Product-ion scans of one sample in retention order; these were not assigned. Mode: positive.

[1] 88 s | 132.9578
mz_values <- c(87.037, 88.017, 88.998, 89.915, 91.020, 97.088, 101.044, 103.110, 105.063, 114.090, 114.968)
intensity_values <- c(11, 6, 100, 2, 3, 3, 18, 1, 12, 1, 12)

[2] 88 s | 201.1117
mz_values <- c(88.086, 101.089, 111.070, 129.032, 147.058, 153.071, 154.972, 156.961, 159.111, 165.096, 168.987, 173.060, 183.033, 187.037)
intensity_values <- c(2, 5, 32, 100, 9, 2, 3, 5, 2, 3, 16, 3, 99, 1)

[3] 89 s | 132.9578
mz_values <- c(87.033, 88.074, 88.996, 90.029, 97.092, 101.013, 105.058, 115.002, 118.975)
intensity_values <- c(5, 5, 65, 1, 3, 100, 9, 12, 3)

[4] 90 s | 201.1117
mz_values <- c(101.116, 111.104, 129.082, 145.164, 147.083, 153.103, 155.044, 157.000, 158.058, 159.111, 165.196, 169.020, 171.084, 173.188, 183.113)
intensity_values <- c(4, 29, 87, 1, 7, 2, 6, 4, 2, 2, 2, 14, 1, 4, 100)

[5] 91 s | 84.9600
mz_values <- c(54.969, 57.067, 59.049, 67.097, 71.088, 72.956)
intensity_values <- c(22, 100, 9, 77, 24, 4)

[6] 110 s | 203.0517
mz_values <- c(80.945, 83.039, 113.059, 143.060, 144.191, 157.028, 160.068, 164.996, 185.141)
intensity_values <- c(5, 8, 4, 100, 2, 2, 2, 2, 23)

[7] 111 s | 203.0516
mz_values <- c(83.019, 113.045, 129.172, 130.134, 143.049, 185.077)
intensity_values <- c(1, 8, 13, 1, 100, 16)

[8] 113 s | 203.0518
mz_values <- c(81.017, 83.099, 113.079, 130.130, 143.100, 158.045, 185.064)
intensity_values <- c(3, 10, 2, 1, 100, 4, 38)

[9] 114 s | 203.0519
mz_values <- c(84.117, 143.084, 158.150, 174.940, 185.056)
intensity_values <- c(3, 100, 14, 6, 55)

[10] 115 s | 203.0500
mz_values <- c(109.085, 113.025, 143.073, 166.954, 185.092)
intensity_values <- c(4, 7, 100, 11, 44)

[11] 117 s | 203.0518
mz_values <- c(88.076, 116.151, 121.141, 131.070, 143.036, 157.151, 158.176, 159.150, 175.169, 185.063)
intensity_values <- c(3, 4, 33, 10, 96, 11, 6, 8, 30, 100)

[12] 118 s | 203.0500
mz_values <- c(95.076, 113.038, 118.011, 127.047, 139.078, 143.024, 146.145, 147.015, 157.115, 158.153, 159.175, 160.073, 172.161, 175.166, 185.095, 186.103)
intensity_values <- c(3, 17, 6, 2, 2, 100, 6, 9, 5, 28, 22, 5, 9, 19, 95, 8)

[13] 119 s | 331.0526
mz_values <- c(198.092, 225.127, 227.069, 243.097, 251.180, 269.117, 271.138, 273.154, 285.113, 287.107, 287.740, 313.384)
intensity_values <- c(2, 12, 1, 1, 2, 25, 4, 5, 1, 100, 4, 3)

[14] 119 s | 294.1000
mz_values <- c(132.101, 133.097, 160.079, 161.074, 247.135, 248.200)
intensity_values <- c(17, 10, 100, 81, 6, 13)

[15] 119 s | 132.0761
mz_values <- c(74.059, 86.062, 90.062, 90.971, 102.066, 104.111, 115.113)
intensity_values <- c(10, 30, 100, 2, 14, 10, 1)

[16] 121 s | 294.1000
mz_values <- c(132.112, 133.083, 160.056, 161.056, 247.151, 248.141)
intensity_values <- c(18, 8, 100, 72, 7, 12)

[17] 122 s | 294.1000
mz_values <- c(132.095, 133.066, 160.074, 161.042, 247.067, 248.086)
intensity_values <- c(19, 12, 100, 90, 5, 13)

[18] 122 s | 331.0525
mz_values <- c(198.053, 225.068, 243.136, 251.185, 269.102, 271.158, 273.174, 287.096, 313.258)
intensity_values <- c(1, 10, 1, 3, 31, 3, 2, 100, 2)

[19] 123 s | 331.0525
mz_values <- c(198.074, 207.041, 225.033, 243.077, 269.067, 271.089, 272.154, 273.218, 287.097, 288.181, 295.143)
intensity_values <- c(2, 2, 12, 2, 28, 2, 1, 5, 100, 1, 1)

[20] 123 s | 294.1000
mz_values <- c(132.067, 133.078, 160.058, 161.051, 247.084, 248.144)
intensity_values <- c(18, 11, 96, 100, 4, 16)

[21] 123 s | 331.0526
mz_values <- c(197.984, 225.051, 227.128, 243.140, 251.149, 269.088, 271.170, 272.106, 273.165, 287.105, 313.372)
intensity_values <- c(2, 12, 1, 1, 2, 30, 3, 2, 2, 100, 2)

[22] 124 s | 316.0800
mz_values <- c(109.996, 124.130, 136.131, 138.132, 154.095, 155.196, 156.119, 160.182, 163.150, 166.148, 168.188, 179.175, 183.074, 193.101, 195.088, 196.088, 197.070, 199.163, 207.095, 211.094, 212.127, 213.109, 225.166, 226.218, 239.133, 240.149, 253.191, 254.307, 255.181, 256.278, 258.136, 269.201, 271.157, 272.154, 297.139)
intensity_values <- c(3, 4, 18, 33, 22, 1, 16, 1, 10, 3, 8, 2, 16, 1, 19, 1, 3, 5, 7, 33, 4, 9, 16, 1, 100, 10, 34, 3, 9, 42, 34, 1, 35, 2, 3)

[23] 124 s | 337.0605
mz_values <- c(132.038, 138.095, 146.025, 159.140, 160.029, 175.087, 178.014, 189.152, 190.045, 191.033, 203.094, 204.013, 205.058, 213.034, 217.073, 218.089, 221.114, 229.146, 231.188, 233.065, 235.116, 247.125, 248.101, 249.144, 261.170, 275.098, 277.100, 278.161, 279.116, 280.153, 291.122, 293.134, 319.153)
intensity_values <- c(9, 7, 4, 1, 3, 24, 3, 2, 2, 1, 100, 72, 2, 3, 65, 2, 12, 1, 1, 21, 3, 96, 2, 1, 1, 7, 3, 3, 64, 2, 14, 13, 3)

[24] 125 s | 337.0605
mz_values <- c(132.035, 138.057, 146.036, 160.081, 174.065, 175.061, 178.059, 189.089, 190.101, 203.072, 203.998, 205.044, 213.086, 217.051, 218.021, 221.045, 229.210, 233.106, 235.083, 247.116, 248.103, 261.176, 275.105, 277.099, 278.092, 279.105, 280.136, 291.091, 293.141, 319.076)
intensity_values <- c(7, 6, 4, 3, 1, 23, 4, 2, 2, 100, 66, 2, 2, 64, 1, 10, 2, 20, 3, 91, 2, 2, 6, 2, 2, 62, 2, 12, 11, 2)

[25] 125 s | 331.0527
mz_values <- c(207.105, 225.168, 227.107, 251.111, 269.144, 271.126, 273.180, 287.176, 295.175, 313.380)
intensity_values <- c(1, 11, 1, 1, 25, 3, 1, 100, 1, 2)

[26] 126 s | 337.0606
mz_values <- c(132.039, 138.098, 146.046, 160.040, 175.075, 177.994, 187.089, 189.084, 190.007, 191.105, 203.102, 204.026, 205.045, 213.068, 217.100, 218.139, 221.115, 229.171, 231.181, 233.113, 235.114, 247.116, 248.094, 261.139, 275.118, 277.076, 278.345, 279.125, 280.172, 291.118, 293.150, 319.234)
intensity_values <- c(7, 6, 5, 3, 22, 5, 1, 2, 2, 1, 100, 67, 2, 2, 65, 1, 12, 1, 2, 21, 3, 94, 2, 2, 6, 2, 3, 64, 1, 13, 13, 3)

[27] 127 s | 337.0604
mz_values <- c(132.069, 138.096, 146.059, 160.100, 174.136, 175.080, 177.970, 189.112, 191.147, 203.102, 204.048, 205.076, 213.167, 217.092, 218.179, 221.089, 229.155, 231.245, 233.110, 235.149, 247.122, 248.110, 261.073, 275.137, 277.133, 278.152, 279.118, 280.125, 291.106, 293.190, 319.249)
intensity_values <- c(8, 6, 4, 4, 1, 24, 5, 2, 1, 100, 71, 3, 3, 66, 1, 12, 1, 2, 21, 4, 97, 2, 2, 7, 3, 2, 65, 2, 15, 12, 3)

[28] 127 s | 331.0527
mz_values <- c(198.046, 225.107, 251.172, 269.137, 271.203, 273.191, 287.149, 295.179, 313.301)
intensity_values <- c(1, 11, 2, 30, 2, 1, 100, 1, 2)

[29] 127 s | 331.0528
mz_values <- c(207.078, 225.117, 243.182, 251.151, 269.111, 271.165, 273.110, 285.189, 287.148, 287.942, 313.289)
intensity_values <- c(1, 11, 2, 1, 25, 2, 2, 1, 100, 1, 2)

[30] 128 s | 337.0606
mz_values <- c(132.053, 138.095, 146.067, 160.056, 174.021, 175.075, 178.039, 189.090, 190.050, 203.077, 204.003, 204.918, 213.031, 217.072, 218.085, 221.103, 229.047, 231.086, 233.098, 235.176, 247.118, 248.142, 249.132, 261.142, 275.112, 277.123, 278.156, 279.122, 280.113, 291.123, 293.121, 319.231)
intensity_values <- c(7, 7, 5, 3, 1, 23, 5, 2, 1, 100, 74, 3, 3, 66, 2, 12, 2, 1, 20, 4, 98, 3, 1, 2, 7, 3, 2, 67, 1, 16, 12, 3)

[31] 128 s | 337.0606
mz_values <- c(132.035, 138.114, 146.040, 160.060, 175.092, 178.059, 189.117, 190.047, 191.084, 203.113, 204.043, 205.009, 213.175, 217.095, 218.150, 221.116, 229.112, 231.150, 233.103, 234.088, 235.116, 247.134, 248.115, 249.209, 261.166, 275.117, 277.169, 278.249, 279.132, 280.235, 291.106, 293.151, 293.993, 319.131)
intensity_values <- c(7, 7, 4, 4, 23, 4, 2, 2, 1, 100, 71, 2, 3, 63, 1, 12, 2, 1, 21, 1, 3, 93, 3, 1, 2, 7, 3, 3, 64, 2, 15, 11, 1, 2)

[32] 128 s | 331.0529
mz_values <- c(225.070, 243.188, 251.148, 269.117, 271.167, 273.101, 287.125)
intensity_values <- c(12, 2, 1, 26, 3, 2, 100)

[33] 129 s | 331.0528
mz_values <- c(198.010, 207.071, 225.088, 243.102, 251.263, 269.128, 271.131, 273.082, 285.080, 287.133, 313.358)
intensity_values <- c(1, 1, 12, 1, 2, 25, 3, 1, 1, 100, 1)

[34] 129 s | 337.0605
mz_values <- c(132.026, 138.078, 146.034, 160.058, 175.061, 178.032, 189.092, 190.069, 203.095, 204.011, 205.010, 213.086, 217.065, 217.990, 221.081, 229.114, 233.080, 235.090, 247.104, 248.113, 249.142, 261.129, 275.130, 277.089, 278.177, 279.112, 280.158, 291.093, 293.149, 319.109)
intensity_values <- c(8, 7, 4, 3, 23, 4, 2, 1, 100, 70, 2, 2, 65, 2, 11, 2, 20, 4, 92, 2, 1, 2, 7, 2, 2, 67, 1, 15, 12, 3)

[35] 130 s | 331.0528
mz_values <- c(198.066, 207.070, 225.052, 243.083, 251.029, 269.070, 271.113, 273.090, 285.022, 287.107, 313.329)
intensity_values <- c(1, 1, 12, 2, 2, 27, 3, 1, 1, 100, 2)

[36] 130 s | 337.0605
mz_values <- c(132.028, 138.102, 146.045, 160.069, 173.944, 175.089, 177.919, 189.027, 190.100, 191.041, 203.059, 204.023, 205.066, 213.110, 217.077, 218.197, 221.071, 229.094, 231.081, 233.082, 234.114, 235.102, 247.096, 248.118, 261.116, 275.126, 277.158, 278.186, 279.113, 280.147, 291.107, 293.136, 319.103)
intensity_values <- c(8, 6, 4, 4, 1, 25, 4, 2, 2, 1, 100, 76, 3, 3, 68, 2, 12, 2, 2, 22, 1, 4, 100, 2, 2, 6, 3, 3, 67, 1, 15, 13, 3)

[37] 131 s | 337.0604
mz_values <- c(132.053, 138.077, 146.014, 160.085, 175.101, 178.060, 187.045, 189.167, 190.049, 191.116, 203.112, 204.047, 205.024, 213.115, 217.112, 218.166, 221.116, 229.114, 231.140, 233.100, 235.191, 247.128, 248.129, 261.133, 275.144, 277.105, 278.166, 279.164, 280.119, 291.154, 293.184, 319.184)
intensity_values <- c(7, 7, 4, 3, 24, 4, 2, 2, 2, 1, 100, 74, 2, 3, 65, 2, 13, 2, 1, 20, 3, 95, 3, 2, 7, 3, 2, 61, 3, 14, 12, 3)

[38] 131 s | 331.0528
mz_values <- c(207.144, 225.054, 243.141, 251.083, 269.102, 271.136, 273.108, 287.109)
intensity_values <- c(2, 12, 2, 2, 28, 2, 1, 100)

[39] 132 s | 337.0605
mz_values <- c(132.116, 138.087, 146.057, 160.077, 175.097, 178.075, 189.105, 190.127, 191.095, 203.109, 204.029, 205.058, 213.115, 217.044, 218.069, 221.097, 229.081, 231.187, 233.093, 235.119, 247.120, 248.174, 249.144, 261.191, 275.134, 277.118, 278.109, 279.123, 280.146, 291.113, 292.193, 293.135, 319.078)
intensity_values <- c(7, 7, 5, 3, 25, 4, 2, 1, 1, 100, 70, 2, 3, 65, 1, 11, 1, 1, 22, 3, 94, 2, 1, 2, 7, 3, 2, 67, 2, 14, 1, 12, 3)

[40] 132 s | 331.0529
mz_values <- c(207.057, 225.126, 227.187, 243.144, 251.158, 269.139, 271.117, 273.160, 285.201, 287.171)
intensity_values <- c(1, 12, 1, 1, 1, 24, 3, 1, 1, 100)

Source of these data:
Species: Homo sapiens
Mass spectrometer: LTQ Orbitrap Velos (Thermo Scientific)
Material: maternal plasma
Study: MetaboLights MTBLS146 - GNPS Pregnancy-Induced Metabolic Phenotype Variations in Maternal Plasma
Keywords: Homo sapiens
